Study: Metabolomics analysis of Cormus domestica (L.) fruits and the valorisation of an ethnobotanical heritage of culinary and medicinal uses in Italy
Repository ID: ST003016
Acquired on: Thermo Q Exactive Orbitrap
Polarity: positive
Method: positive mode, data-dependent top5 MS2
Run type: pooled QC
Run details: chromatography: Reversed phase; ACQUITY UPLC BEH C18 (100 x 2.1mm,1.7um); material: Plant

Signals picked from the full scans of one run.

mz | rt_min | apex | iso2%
357.1881 | 6.98 | 8.8e5 | -
453.2089 | 6.99 | 2.6e6 | -
279.1564 | 6.99 | 2.1e6 | -
355.1722 | 6.99 | 1.2e6 | -
274.2009 | 6.99 | 7.5e5 | -
455.2248 | 6.99 | 7.5e5 | -
302.2322 | 6.99 | 6.2e5 | -
261.2057 | 7.02 | 2.1e6 | -
543.4051 | 7.02 | 1.6e6 | -
532.4114 | 7.02 | 9.5e5 | -
215.1639 | 7.02 | 7.0e5 | -
243.1951 | 7.02 | 6.2e5 | -
257.1744 | 7.02 | 5.4e5 | -
1040.7446 | 7.03 | 5.7e6 | -
528.8587 | 7.03 | 1.9e6 | -
234.1696 | 7.03 | 1.2e6 | -
453.3430 | 7.03 | 8.7e5 | -
565.8608 | 7.03 | 8.7e5 | -
539.8544 | 7.03 | 7.3e5 | -
289.0956 | 7.05 | 2.8e6 | -
243.0990 | 7.05 | 2.3e6 | -
145.1221 | 7.05 | 1.2e6 | -
236.1852 | 7.05 | 1.1e6 | -
280.2116 | 7.05 | 9.8e5 | -
266.1960 | 7.05 | 8.4e5 | -
248.1853 | 7.05 | 5.8e5 | -
98.9840 | 7.06 | 1.4e6 | -
211.1090 | 7.06 | 1.0e6 | -
115.0387 | 7.06 | 8.9e5 | -
257.1356 | 7.06 | 5.5e5 | -
241.1770 | 7.07 | 2.9e6 | -
233.0910 | 7.07 | 1.5e6 | -
201.1846 | 7.07 | 7.6e5 | -
183.1741 | 7.07 | 7.0e5 | -
182.0233 | 7.09 | 5.4e5 | -
311.1462 | 7.10 | 2.5e6 | -
177.0882 | 7.10 | 1.3e6 | -
425.2141 | 7.10 | 1.2e6 | -
313.1618 | 7.11 | 1.9e6 | -
211.1300 | 7.11 | 1.2e6 | -
265.1044 | 7.11 | 9.1e5 | -
321.1669 | 7.11 | 8.8e5 | -
369.1879 | 7.13 | 2.0e6 | -
427.2297 | 7.14 | 2.0e6 | -
265.1407 | 7.14 | 2.0e6 | -
263.1614 | 7.14 | 1.2e6 | -
225.1845 | 7.14 | 1.0e6 | -
243.1589 | 7.14 | 7.1e5 | -
214.0892 | 7.16 | 4.0e6 | -
265.1771 | 7.16 | 3.5e6 | -
236.0712 | 7.16 | 2.7e6 | -
241.1770 | 7.16 | 1.7e6 | -
207.1740 | 7.16 | 9.3e5 | -
249.1476 | 7.17 | 9.9e5 | -
217.1194 | 7.17 | 9.3e5 | -
149.1322 | 7.17 | 8.0e5 | -
159.1165 | 7.17 | 6.5e5 | -
244.2056 | 7.18 | 4.6e6 | -
383.2035 | 7.18 | 2.6e6 | -
283.1879 | 7.18 | 1.8e6 | -
305.1720 | 7.18 | 7.4e5 | -
588.4090 | 7.20 | 1.3e6 | -
139.0751 | 7.20 | 1.2e6 | -
115.0387 | 7.20 | 9.2e5 | -
566.4270 | 7.20 | 7.7e5 | -
577.4177 | 7.20 | 6.4e5 | -
357.1882 | 7.20 | 5.9e5 | -
279.1564 | 7.21 | 5.7e6 | -
123.0802 | 7.21 | 5.0e6 | -
239.1638 | 7.21 | 3.3e6 | -
277.1407 | 7.21 | 2.7e6 | -
221.1532 | 7.21 | 9.5e5 | -
302.2322 | 7.21 | 9.2e5 | -
300.2166 | 7.21 | 7.2e5 | -
217.1431 | 7.22 | 5.8e6 | -
203.1274 | 7.22 | 3.5e6 | -
439.2297 | 7.22 | 1.4e6 | -
353.1931 | 7.24 | 1.4e6 | -
185.1171 | 7.24 | 9.1e5 | -
336.2892 | 7.24 | 6.8e5 | -
127.0750 | 7.24 | 5.9e5 | -
235.1689 | 7.25 | 8.5e5 | -
401.2141 | 7.26 | 5.2e6 | -
265.1044 | 7.26 | 5.0e6 | -
113.0595 | 7.26 | 2.3e6 | -
271.1901 | 7.26 | 1.2e6 | -
316.2480 | 7.26 | 5.8e5 | -
217.1795 | 7.26 | 5.4e5 | -
307.1513 | 7.28 | 2.1e6 | -
209.1505 | 7.28 | 1.6e6 | -
285.1693 | 7.28 | 1.0e6 | -
151.1479 | 7.28 | 1.0e6 | -
327.1776 | 7.28 | 8.7e5 | -
263.1251 | 7.28 | 8.5e5 | -
469.2039 | 7.28 | 8.3e5 | -
169.1584 | 7.28 | 6.1e5 | -
288.2167 | 7.28 | 6.0e5 | -
261.1458 | 7.29 | 2.0e6 | -
311.1829 | 7.29 | 1.1e6 | -
334.2737 | 7.31 | 3.5e6 | -
144.1381 | 7.31 | 3.0e6 | -
187.1326 | 7.31 | 2.0e6 | -
239.1620 | 7.32 | 3.9e6 | -
241.1406 | 7.32 | 3.8e6 | -
209.1144 | 7.32 | 2.9e6 | -
367.1723 | 7.32 | 1.1e6 | -
293.1720 | 7.33 | 4.3e6 | -
385.1828 | 7.33 | 1.8e6 | -
199.1690 | 7.33 | 1.3e6 | -
215.1639 | 7.33 | 6.7e5 | -
513.2664 | 7.33 | 6.5e5 | -
265.1044 | 7.35 | 4.0e6 | -
230.1748 | 7.35 | 1.0e6 | -
252.1567 | 7.35 | 1.0e6 | -
115.0387 | 7.35 | 8.1e5 | -
212.1641 | 7.35 | 7.7e5 | -
330.2271 | 7.35 | 5.8e5 | -
443.2247 | 7.36 | 9.9e5 | -
195.0778 | 7.37 | 2.3e6 | -
644.9508 | 7.37 | 2.2e6 | -
173.0959 | 7.37 | 9.9e5 | -
319.1876 | 7.37 | 8.8e5 | -
622.9692 | 7.37 | 8.2e5 | -
633.9601 | 7.37 | 8.1e5 | -
297.2056 | 7.37 | 6.2e5 | -
381.1879 | 7.39 | 1.6e6 | -
239.1249 | 7.39 | 1.4e6 | -
244.2268 | 7.40 | 9.0e5 | -
265.1771 | 7.41 | 4.1e6 | -
389.2504 | 7.43 | 1.5e6 | -
195.1379 | 7.43 | 6.4e5 | -
191.1639 | 7.44 | 6.8e6 | -
236.2217 | 7.44 | 1.6e6 | -
115.1116 | 7.44 | 1.1e6 | -
173.1534 | 7.44 | 5.8e5 | -
179.1038 | 7.45 | 2.1e6 | -
139.1115 | 7.45 | 2.0e6 | -
192.1380 | 7.45 | 1.7e6 | -
353.1931 | 7.45 | 1.7e6 | -
157.1221 | 7.45 | 1.4e6 | -
246.1697 | 7.45 | 9.5e5 | -
251.1250 | 7.47 | 3.7e6 | -
229.1431 | 7.47 | 8.5e5 | -
261.1095 | 7.47 | 6.8e5 | -
293.1356 | 7.48 | 1.5e6 | -
179.1068 | 7.48 | 1.0e6 | -
241.1773 | 7.48 | 9.0e5 | -
115.0388 | 7.48 | 8.7e5 | -
178.1224 | 7.48 | 7.1e5 | -
701.4930 | 7.49 | 2.8e6 | -
295.1514 | 7.49 | 1.8e6 | -
255.1564 | 7.49 | 1.7e6 | -
679.5112 | 7.49 | 1.6e6 | -
281.1357 | 7.49 | 1.5e6 | -
690.5021 | 7.49 | 1.4e6 | -
429.2456 | 7.49 | 1.0e6 | -
238.1773 | 7.49 | 9.4e5 | -
216.1955 | 7.49 | 6.4e5 | -
349.1617 | 7.49 | 5.8e5 | -
253.1795 | 7.51 | 1.3e6 | -
275.1614 | 7.51 | 1.3e6 | -
221.1507 | 7.51 | 1.3e6 | -
365.1930 | 7.51 | 1.1e6 | -
237.1456 | 7.52 | 2.4e6 | -
151.1479 | 7.52 | 9.2e5 | -
229.1795 | 7.52 | 8.4e5 | -
169.1584 | 7.52 | 5.5e5 | -
193.1206 | 7.54 | 5.7e5 | -
369.1879 | 7.55 | 5.7e6 | -
265.1771 | 7.55 | 3.3e6 | -
241.1405 | 7.55 | 2.2e6 | -
272.2581 | 7.55 | 7.8e5 | -
263.1615 | 7.56 | 2.6e6 | -
385.2193 | 7.56 | 1.7e6 | -
199.1299 | 7.56 | 1.4e6 | -
127.0751 | 7.56 | 6.1e5 | -
183.1741 | 7.56 | 5.5e5 | -
163.0387 | 7.58 | 3.7e6 | -
181.0492 | 7.58 | 3.4e6 | -
268.1540 | 7.58 | 1.8e6 | -
471.2198 | 7.58 | 6.9e5 | -
281.1721 | 7.59 | 4.1e6 | -
265.1407 | 7.59 | 1.7e6 | -
225.1484 | 7.59 | 9.3e5 | -
246.2425 | 7.59 | 6.9e5 | -
758.0350 | 7.60 | 2.7e6 | -
173.1646 | 7.60 | 1.4e6 | -
747.0441 | 7.60 | 1.2e6 | -
736.0533 | 7.60 | 1.1e6 | -
141.1272 | 7.60 | 1.0e6 | -
172.1693 | 7.62 | 1.3e6 | -
209.1536 | 7.62 | 8.6e5 | -
197.1146 | 7.62 | 8.0e5 | -
334.2737 | 7.62 | 5.6e5 | -
261.1458 | 7.63 | 9.2e5 | -
221.1519 | 7.63 | 7.1e5 | -
163.1115 | 7.63 | 5.3e5 | -
395.1673 | 7.64 | 1.7e6 | -
221.1144 | 7.64 | 9.1e5 | -
239.1250 | 7.66 | 1.9e6 | -
293.1357 | 7.66 | 1.1e6 | -
228.2320 | 7.66 | 9.8e5 | -
336.2893 | 7.66 | 8.3e5 | -
335.1825 | 7.67 | 1.4e6 | -
447.2197 | 7.68 | 1.4e6 | -
151.1479 | 7.70 | 3.9e6 | -
229.1796 | 7.70 | 3.2e6 | -
814.5774 | 7.70 | 2.4e6 | -
169.1584 | 7.70 | 1.8e6 | -
215.1639 | 7.70 | 1.6e6 | -
337.1982 | 7.70 | 1.1e6 | -
528.7325 | 7.70 | 1.1e6 | -
550.7143 | 7.70 | 1.0e6 | -
803.5862 | 7.70 | 8.3e5 | -
792.5951 | 7.70 | 7.3e5 | -
259.1293 | 7.70 | 5.9e5 | -
543.3872 | 7.70 | 5.3e5 | -
363.1774 | 7.72 | 7.8e5 | -
115.0388 | 7.72 | 7.3e5 | -
348.2894 | 7.72 | 6.4e5 | -
263.1615 | 7.74 | 1.9e6 | -
233.1508 | 7.74 | 1.2e6 | -
183.1378 | 7.74 | 8.3e5 | -
437.2142 | 7.74 | 7.0e5 | -
185.1533 | 7.74 | 6.5e5 | -
193.1585 | 7.74 | 6.3e5 | -
186.2214 | 7.75 | 1.8e6 | -
239.1614 | 7.76 | 3.6e6 | -
588.4091 | 7.76 | 1.6e6 | -
566.4272 | 7.76 | 1.6e6 | -
197.1535 | 7.76 | 1.2e6 | -
573.7545 | 7.76 | 6.8e5 | -
247.1301 | 7.76 | 5.9e5 | -
223.1688 | 7.78 | 2.4e6 | -
241.1405 | 7.78 | 1.9e6 | -
871.1189 | 7.78 | 1.2e6 | -
244.2268 | 7.78 | 1.2e6 | -
261.1458 | 7.78 | 8.8e5 | -
581.0816 | 7.78 | 8.5e5 | -
205.1584 | 7.78 | 7.0e5 | -
277.1772 | 7.80 | 6.2e6 | -
255.1951 | 7.80 | 3.9e6 | -
237.1845 | 7.80 | 1.3e6 | -
325.1618 | 7.80 | 1.1e6 | -
300.2531 | 7.80 | 1.0e6 | -
272.2218 | 7.80 | 5.9e5 | -
369.2245 | 7.82 | 6.2e5 | -
277.1407 | 7.83 | 3.2e6 | -
255.1587 | 7.83 | 2.5e6 | -
272.1853 | 7.83 | 7.1e5 | -
321.2032 | 7.83 | 6.4e5 | -
278.0277 | 7.85 | 1.8e6 | -
256.0456 | 7.85 | 1.7e6 | -
626.1038 | 7.85 | 1.0e6 | -
172.2056 | 7.85 | 9.0e5 | -
604.1215 | 7.85 | 8.8e5 | -
267.1927 | 7.87 | 3.0e6 | -
334.2736 | 7.87 | 7.6e5 | -
339.2141 | 7.87 | 6.9e5 | -
246.2424 | 7.90 | 9.2e5 | -
423.2349 | 7.90 | 7.8e5 | -
663.7978 | 7.90 | 5.7e5 | -
289.1771 | 7.90 | 5.7e5 | -
226.1797 | 7.91 | 4.9e6 | -
336.2892 | 7.91 | 9.4e5 | -
139.0543 | 7.93 | 1.2e6 | -
187.1802 | 7.93 | 8.4e5 | -
346.3100 | 7.94 | 6.8e6 | -
351.1774 | 7.94 | 2.4e6 | -
237.1456 | 7.94 | 2.4e6 | -
249.1845 | 7.94 | 1.7e6 | -
211.1298 | 7.94 | 1.7e6 | -
210.9991 | 7.94 | 1.1e6 | -
271.1664 | 7.94 | 1.1e6 | -
329.1952 | 7.94 | 5.7e5 | -
262.0328 | 7.95 | 2.7e6 | -
240.0507 | 7.95 | 1.8e6 | -
202.2162 | 7.95 | 1.6e6 | -
229.1795 | 7.95 | 1.2e6 | -
367.2088 | 7.95 | 8.7e5 | -
225.1483 | 7.97 | 1.1e6 | -
250.1774 | 7.98 | 6.1e6 | -
279.0930 | 7.98 | 5.8e6 | -
301.0749 | 7.98 | 3.4e6 | -
247.1301 | 7.98 | 2.0e6 | -
165.1271 | 7.98 | 1.5e6 | -
338.1661 | 7.98 | 6.2e5 | -
228.2319 | 7.99 | 1.1e6 | -
249.1457 | 7.99 | 7.9e5 | -
323.1462 | 7.99 | 5.7e5 | -
447.2922 | 8.01 | 1.5e6 | -
295.1879 | 8.02 | 1.9e6 | -
225.1957 | 8.02 | 9.9e5 | -
248.1042 | 8.04 | 2.6e6 | -
226.1223 | 8.04 | 2.4e6 | -
323.1827 | 8.04 | 8.6e5 | -
347.1825 | 8.04 | 7.9e5 | -
335.2189 | 8.04 | 7.0e5 | -
129.0520 | 8.05 | 4.4e6 | -
194.1513 | 8.05 | 3.1e6 | -
198.1849 | 8.05 | 9.0e5 | -
160.0053 | 8.05 | 7.8e5 | -
223.1684 | 8.06 | 1.7e6 | -
115.0387 | 8.06 | 6.1e5 | -
217.1431 | 8.08 | 2.8e6 | -
239.1250 | 8.09 | 5.4e6 | -
245.1509 | 8.09 | 1.8e6 | -
247.1666 | 8.09 | 1.5e6 | -
383.1673 | 8.09 | 1.4e6 | -
207.1740 | 8.09 | 8.8e5 | -
225.1846 | 8.09 | 7.5e5 | -
336.2893 | 8.09 | 7.5e5 | -
411.2350 | 8.09 | 7.4e5 | -
267.1927 | 8.10 | 2.0e6 | -
261.1458 | 8.10 | 1.9e6 | -
239.1636 | 8.10 | 1.3e6 | -
105.0333 | 8.10 | 1.1e6 | -
221.1535 | 8.10 | 7.6e5 | -
346.3101 | 8.12 | 4.3e6 | -
362.3049 | 8.12 | 1.1e6 | -
349.1982 | 8.12 | 1.1e6 | -
281.2085 | 8.12 | 8.1e5 | -
363.2137 | 8.12 | 7.0e5 | -
205.1584 | 8.12 | 6.5e5 | -
305.2085 | 8.12 | 5.5e5 | -
181.9787 | 8.13 | 4.9e6 | -
251.1614 | 8.13 | 3.0e6 | -
291.1564 | 8.13 | 1.9e6 | -
269.1744 | 8.13 | 1.6e6 | -
317.1357 | 8.13 | 1.3e6 | -
243.1952 | 8.13 | 1.0e6 | -
247.1301 | 8.13 | 9.5e5 | -
207.1380 | 8.13 | 7.7e5 | -
140.0680 | 8.14 | 1.5e6 | -
527.3340 | 8.14 | 9.3e5 | -
348.3257 | 8.16 | 5.7e6 | -
235.1300 | 8.16 | 9.6e5 | -
308.1852 | 8.17 | 1.8e6 | -
330.1672 | 8.17 | 1.6e6 | -
195.1018 | 8.17 | 1.2e6 | -
195.1378 | 8.17 | 8.8e5 | -
149.0959 | 8.17 | 6.8e5 | -
367.1723 | 8.18 | 1.4e6 | -
115.0387 | 8.18 | 6.7e5 | -
125.9860 | 8.20 | 5.0e6 | -
149.9526 | 8.20 | 3.2e6 | -
253.1406 | 8.20 | 1.5e6 | -
194.1174 | 8.20 | 1.3e6 | -
249.2057 | 8.21 | 1.6e6 | -
346.3100 | 8.22 | 4.4e6 | -
348.9896 | 8.22 | 1.6e6 | -
350.9866 | 8.22 | 1.4e6 | -
327.0077 | 8.22 | 1.4e6 | -
246.2424 | 8.22 | 1.3e6 | -
193.1194 | 8.22 | 1.2e6 | -
213.1478 | 8.22 | 6.3e5 | -
329.0047 | 8.24 | 1.3e6 | -
255.1563 | 8.25 | 6.4e6 | -
171.1376 | 8.25 | 1.6e6 | -
233.1744 | 8.25 | 8.2e5 | -
423.1986 | 8.25 | 5.4e5 | -
237.1456 | 8.26 | 2.6e6 | -
277.1432 | 8.26 | 2.2e6 | -
197.1508 | 8.26 | 1.4e6 | -
215.1638 | 8.26 | 8.3e5 | -
172.1693 | 8.28 | 2.8e6 | -
149.0230 | 8.28 | 2.6e6 | -
311.1832 | 8.28 | 1.1e6 | -
291.1563 | 8.28 | 1.0e6 | -
194.1512 | 8.28 | 8.0e5 | -
364.3205 | 8.28 | 7.8e5 | -
353.2294 | 8.29 | 3.9e6 | -
267.1563 | 8.29 | 2.5e6 | -
295.2264 | 8.29 | 1.0e6 | -
348.2740 | 8.29 | 1.0e6 | -
181.1584 | 8.29 | 7.1e5 | -
213.1845 | 8.29 | 6.5e5 | -
336.2892 | 8.29 | 5.9e5 | -
173.9847 | 8.30 | 2.9e6 | -
259.0938 | 8.30 | 2.4e6 | -
163.0387 | 8.30 | 1.6e6 | -
409.2192 | 8.30 | 1.2e6 | -
275.1614 | 8.32 | 4.1e6 | -
253.1795 | 8.32 | 2.3e6 | -
351.2138 | 8.32 | 1.3e6 | -
235.1689 | 8.32 | 9.8e5 | -
276.2683 | 8.33 | 4.2e6 | -
527.3337 | 8.33 | 3.0e6 | -
263.1251 | 8.33 | 2.9e6 | -
181.1220 | 8.33 | 1.6e6 | -
469.3306 | 8.35 | 6.7e5 | -
505.3516 | 8.35 | 5.6e5 | -
299.1826 | 8.36 | 2.3e6 | -
250.1183 | 8.36 | 8.3e5 | -
346.3100 | 8.37 | 5.2e6 | -
321.2032 | 8.37 | 8.5e5 | -
333.1667 | 8.37 | 6.7e5 | -
244.2268 | 8.39 | 2.3e6 | -
272.2580 | 8.39 | 1.3e6 | -
191.1791 | 8.39 | 1.3e6 | -
